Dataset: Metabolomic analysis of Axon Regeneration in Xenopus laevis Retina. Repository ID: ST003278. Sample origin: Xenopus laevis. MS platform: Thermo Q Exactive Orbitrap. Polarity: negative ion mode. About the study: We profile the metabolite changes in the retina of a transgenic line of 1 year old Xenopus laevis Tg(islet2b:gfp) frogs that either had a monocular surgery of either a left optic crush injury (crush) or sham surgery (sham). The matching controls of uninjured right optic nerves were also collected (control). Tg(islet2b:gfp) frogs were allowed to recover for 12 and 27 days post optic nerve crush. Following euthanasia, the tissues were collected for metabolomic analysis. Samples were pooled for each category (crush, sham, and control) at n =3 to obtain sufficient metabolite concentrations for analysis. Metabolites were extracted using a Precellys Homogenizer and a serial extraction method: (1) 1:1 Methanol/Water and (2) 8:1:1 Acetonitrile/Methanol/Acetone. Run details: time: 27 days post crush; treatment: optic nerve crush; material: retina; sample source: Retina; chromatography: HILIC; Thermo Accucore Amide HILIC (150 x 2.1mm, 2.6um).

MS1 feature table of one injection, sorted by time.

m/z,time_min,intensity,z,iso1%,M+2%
202.8020,3.08,5.9e3,-,-,-
272.0624,3.08,5.9e3,-,-,-
199.7992,3.08,5.8e3,-,-,-
119.9459,3.08,5.8e3,-,-,-
288.0879,3.08,5.8e3,-,-,-
238.0929,3.08,5.6e3,-,-,-
181.8992,3.08,5.3e3,-,-,-
145.9407,3.08,5.2e3,-,-,-
240.8552,3.08,5.0e3,-,-,-
174.8641,3.08,5.0e3,-,-,-
183.8476,3.08,4.9e3,-,-,-
243.7955,3.08,4.8e3,-,-,-
302.0283,3.08,4.8e3,-,-,-
232.7635,3.08,4.5e3,-,-,-
211.8054,3.08,4.2e3,-,-,-
98.9478,3.08,4.1e3,-,-,-
789.3864,3.08,4.1e3,-,-,-
130.9914,3.08,4.1e3,-,-,-
188.8969,3.08,4.0e3,-,-,-
87.7080,3.08,4.0e3,-,-,-
115.0025,3.08,3.9e3,-,-,-
595.3257,3.08,3.8e3,-,-,-
247.7897,3.08,3.8e3,-,-,-
220.0997,3.08,3.3e3,-,-,-
87.7093,3.08,3.1e3,-,-,-
159.8660,3.08,3.0e3,-,-,-
172.0638,3.08,3.0e3,-,-,-
240.9936,3.08,2.9e3,-,-,-
87.7110,3.08,2.8e3,-,-,-
268.7960,3.08,2.5e3,-,-,-
287.1515,3.08,2.5e3,-,-,-
452.9232,3.08,2.5e3,-,-,-
123.9009,3.13,4.3e4,-,-,-
156.0557,3.13,6.7e3,-,-,-
413.6501,3.13,4.0e3,-,-,-
139.0009,3.15,1.8e4,-,-,-
312.9730,3.15,1.1e4,-,-,-
245.9886,3.15,4.8e3,-,-,-
789.3992,3.15,3.1e3,-,-,-
131.0352,3.15,3.0e3,-,-,-
189.8914,3.15,2.6e3,-,-,-
112.9877,3.17,3.0e3,-,-,-
142.8956,3.22,2.7e4,-,-,-
178.9766,3.22,2.0e4,-,-,-
158.8699,3.22,1.2e4,-,-,-
139.8960,3.22,6.0e3,-,-,-
165.0003,3.24,5.1e4,-,-,-
180.8990,3.24,5.0e4,-,-,-
200.1187,3.24,4.8e4,1,14,-
170.8701,3.24,4.7e4,-,-,-
158.8458,3.24,4.7e4,-,-,-
159.8685,3.24,4.7e4,-,-,-
305.9633,3.24,4.6e4,1,16,96
180.9723,3.24,3.9e4,-,-,-
128.9585,3.24,3.5e4,-,-,-
148.0064,3.24,3.3e4,-,-,-
173.0843,3.24,3.1e4,1,10,-
172.8671,3.24,3.0e4,-,-,-
189.9309,3.24,2.6e4,-,-,-
107.9926,3.24,2.6e4,-,-,-
68.9944,3.24,2.5e4,-,-,-
248.9604,3.24,2.5e4,-,-,-
186.0013,3.24,2.3e4,-,-,-
191.8545,3.24,2.1e4,-,-,-
146.9377,3.24,2.1e4,-,-,-
218.8167,3.24,1.9e4,-,-,-
176.8166,3.24,1.8e4,-,-,-
298.0965,3.24,1.7e4,-,-,-
309.9584,3.24,1.7e4,-,-,-
182.8960,3.24,1.6e4,-,-,-
328.1280,3.24,1.6e4,1,17,-
214.8795,3.24,1.6e4,-,-,-
185.8650,3.24,1.6e4,-,-,-
316.9479,3.24,1.4e4,-,-,-
228.9938,3.24,1.4e4,-,-,-
174.0939,3.24,1.3e4,-,-,-
235.9259,3.24,1.3e4,-,-,-
300.0968,3.24,1.3e4,1,16,-
270.0652,3.24,1.2e4,-,-,-
105.0181,3.24,1.2e4,-,-,-
179.9021,3.24,1.2e4,-,-,-
195.8052,3.24,1.1e4,-,-,-
284.0808,3.24,1.1e4,-,-,-
118.0134,3.24,1.1e4,-,-,-
169.8732,3.24,1.1e4,-,-,-
231.9314,3.24,1.1e4,-,-,-
129.9747,3.24,1.1e4,-,-,-
232.1089,3.24,9.7e3,-,-,-
126.9348,3.24,9.6e3,-,-,-
157.9667,3.24,9.4e3,-,-,-
126.8799,3.24,9.3e3,-,-,-
246.1246,3.24,9.1e3,-,-,-
384.9355,3.24,8.7e3,-,-,-
180.8779,3.24,8.6e3,-,-,-
157.8621,3.24,8.5e3,-,-,-
141.8671,3.24,8.4e3,-,-,-
222.8110,3.24,8.2e3,-,-,-
277.1306,3.24,8.1e3,-,-,-
314.1124,3.24,8.1e3,-,-,-
192.9282,3.24,8.0e3,-,-,-
257.0467,3.24,7.9e3,-,-,-
226.8012,3.24,7.7e3,-,-,-
222.8295,3.24,7.6e3,-,-,-
188.9325,3.24,7.6e3,-,-,-
224.8266,3.24,7.2e3,-,-,-
300.0312,3.24,7.1e3,-,-,-
145.9407,3.24,6.5e3,-,-,-
208.8263,3.24,6.4e3,-,-,-
422.2302,3.24,5.9e3,-,-,-
248.8869,3.24,5.9e3,-,-,-
150.9406,3.24,5.8e3,-,-,-
143.8641,3.24,5.6e3,-,-,-
119.9458,3.24,5.5e3,-,-,-
423.2072,3.24,5.5e3,-,-,-
204.9435,3.24,5.5e3,-,-,-
258.9159,3.24,5.4e3,-,-,-
197.8891,3.24,5.3e3,-,-,-
219.0903,3.24,5.3e3,-,-,-
216.8766,3.24,5.3e3,-,-,-
245.7926,3.24,5.2e3,-,-,-
118.9296,3.24,5.1e3,-,-,-
179.8412,3.24,5.1e3,-,-,-
104.9526,3.24,4.9e3,-,-,-
130.9556,3.24,4.8e3,-,-,-
408.1792,3.24,4.8e3,-,-,-
213.8024,3.24,4.4e3,-,-,-
182.8098,3.24,4.3e3,-,-,-
332.9220,3.24,4.3e3,-,-,-
88.0027,3.24,4.3e3,-,-,-
146.9650,3.24,4.2e3,-,-,-
335.9984,3.24,4.1e3,-,-,-
161.8749,3.24,4.0e3,-,-,-
162.8653,3.24,3.6e3,-,-,-
302.0283,3.24,3.4e3,-,-,-
211.8305,3.24,3.3e3,-,-,-
131.0350,3.24,3.1e3,-,-,-
168.8747,3.24,3.0e3,-,-,-
161.8643,3.24,2.8e3,-,-,-
181.8371,3.24,2.8e3,-,-,-
182.8993,3.24,2.7e3,-,-,-
174.9552,3.24,2.6e3,-,-,-
311.9557,3.24,2.4e3,-,-,-
381.1602,3.26,5.4e4,1,26,41
257.8192,3.26,5.0e4,-,-,-
255.8221,3.26,5.0e4,-,-,-
441.6813,3.26,3.6e4,-,-,-
439.6843,3.26,3.6e4,-,-,-
443.6783,3.26,2.2e4,-,-,-
224.8032,3.26,1.7e4,-,-,-
259.8163,3.26,1.7e4,-,-,-
469.7125,3.26,1.3e4,-,-,-
437.6874,3.26,1.3e4,-,-,-
110.9988,3.26,1.2e4,-,-,-
250.1116,3.26,1.2e4,-,-,-
467.7157,3.26,1.1e4,-,-,-
260.1405,3.26,9.5e3,-,-,-
159.8443,3.26,8.7e3,-,-,-
231.0707,3.26,8.5e3,-,-,-
445.6755,3.26,8.3e3,-,-,-
471.7094,3.26,7.7e3,-,-,-
215.1379,3.26,6.7e3,-,-,-
293.0893,3.26,6.2e3,-,-,-
163.8461,3.26,6.0e3,-,-,-
429.1448,3.26,4.9e3,-,-,-
87.7146,3.26,4.4e3,-,-,-
432.0965,3.26,4.1e3,-,-,-
518.0744,3.26,3.9e3,-,-,-
484.2641,3.26,3.7e3,-,-,-
504.7110,3.26,3.6e3,-,-,-
87.7157,3.26,3.4e3,-,-,-
296.9815,3.26,3.4e3,-,-,-
87.7111,3.26,3.3e3,-,-,-
254.0121,3.26,3.3e3,-,-,-
195.8165,3.26,3.2e3,-,-,-
138.9058,3.26,3.1e3,-,-,-
206.7888,3.26,2.9e3,-,-,-
87.7128,3.26,2.8e3,-,-,-
512.2954,3.26,2.7e3,-,-,-
415.6472,3.26,2.4e3,-,-,-
144.9908,3.27,3.0e4,-,-,-
413.6501,3.27,3.5e3,-,-,-
323.0136,3.29,2.6e3,-,-,-
142.8956,3.33,2.1e4,-,-,-
197.8030,3.33,1.2e4,-,-,-
105.9592,3.33,1.0e4,-,-,-
256.8219,3.33,2.9e3,-,-,-
107.9926,3.34,1.9e4,-,-,-
135.9700,3.34,1.6e4,-,-,-
164.0040,3.34,9.3e3,-,-,-
195.8055,3.34,8.8e3,-,-,-
132.8635,3.34,5.0e3,-,-,-
189.8917,3.36,2.6e3,-,-,-
134.8603,3.36,2.5e3,-,-,-
180.8778,3.40,6.6e3,-,-,-
123.9009,3.43,5.2e4,-,-,-
186.1030,3.43,3.4e4,-,-,-
467.7157,3.43,1.2e4,-,-,-
119.9459,3.43,5.9e3,-,-,-
68.9944,3.47,1.9e4,-,-,-
214.8325,3.48,2.5e3,-,-,-
